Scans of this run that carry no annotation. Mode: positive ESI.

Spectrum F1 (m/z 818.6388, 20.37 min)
Strong (over 25%): 760.689
Medium (5 to 25%): 478.455 504.333 759.935 782.672 783.658 798.459 800.621 801.615
Weak (up to 5%): 184.158

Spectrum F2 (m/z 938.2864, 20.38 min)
Strong (over 25%): 237.080 281.052 285.010 341.018 355.071 359.030
Medium (5 to 25%): 109.067 135.110 149.045 207.056 221.084 223.064 225.042 267.000 299.061 358.825 381.713 513.456

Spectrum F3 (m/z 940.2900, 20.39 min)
Strong (over 25%): 429.100 431.032 782.571 891.112 905.326
Medium (5 to 25%): 280.987 355.030 356.104 357.086 430.032 445.070 447.164 504.207 858.715 866.601 889.927
Weak (up to 5%): 446.201 653.181

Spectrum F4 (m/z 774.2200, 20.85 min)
Strong (over 25%): 237.049 371.098
Medium (5 to 25%): 184.066 207.031 311.063 355.041 385.080 429.052 459.131 503.100

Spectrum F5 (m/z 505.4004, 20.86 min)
Strong (over 25%): 487.442 496.977
Medium (5 to 25%): 281.025 283.024 415.200 421.053 445.329 446.215 447.259 449.466 469.438 488.416
Weak (up to 5%): 401.172 443.364 459.275 489.371

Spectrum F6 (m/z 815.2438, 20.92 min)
Strong (over 25%): 184.074
Medium (5 to 25%): 162.956 185.077 186.078 796.576 797.582
Weak (up to 5%): 353.305

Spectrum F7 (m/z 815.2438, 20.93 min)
Strong (over 25%): 184.066 755.604 756.607
Medium (5 to 25%): 185.069 629.758 757.698 771.703 796.730 797.696

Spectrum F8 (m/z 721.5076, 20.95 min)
Strong (over 25%): 184.133 283.265 284.335 365.403 522.287 546.938 580.814 593.481 636.388 661.422 663.465 676.888 685.253 688.354 703.245
Medium (5 to 25%): 438.365 447.400 466.506

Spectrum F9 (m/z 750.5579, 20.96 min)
Strong (over 25%): 184.074
Medium (5 to 25%): 185.078 186.078

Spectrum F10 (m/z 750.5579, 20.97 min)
Strong (over 25%): 184.056 750.567
Medium (5 to 25%): 185.012 625.527 626.535 663.371
Weak (up to 5%): 732.714

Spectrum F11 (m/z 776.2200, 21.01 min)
Strong (over 25%): 237.035 238.028 239.035
Medium (5 to 25%): 184.052 207.075 311.084 312.058 313.051 385.206 387.211 392.347 431.118 505.187
Weak (up to 5%): 429.256 759.244

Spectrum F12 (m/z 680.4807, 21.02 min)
Strong (over 25%): 663.533 680.473
Medium (5 to 25%): 535.466 550.280 557.588 598.440 620.657 621.941 624.533 645.203 662.487 672.561
Weak (up to 5%): 147.059 431.078 511.288 519.397 571.113 579.539

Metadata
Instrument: LTQ Velos ETD
Sample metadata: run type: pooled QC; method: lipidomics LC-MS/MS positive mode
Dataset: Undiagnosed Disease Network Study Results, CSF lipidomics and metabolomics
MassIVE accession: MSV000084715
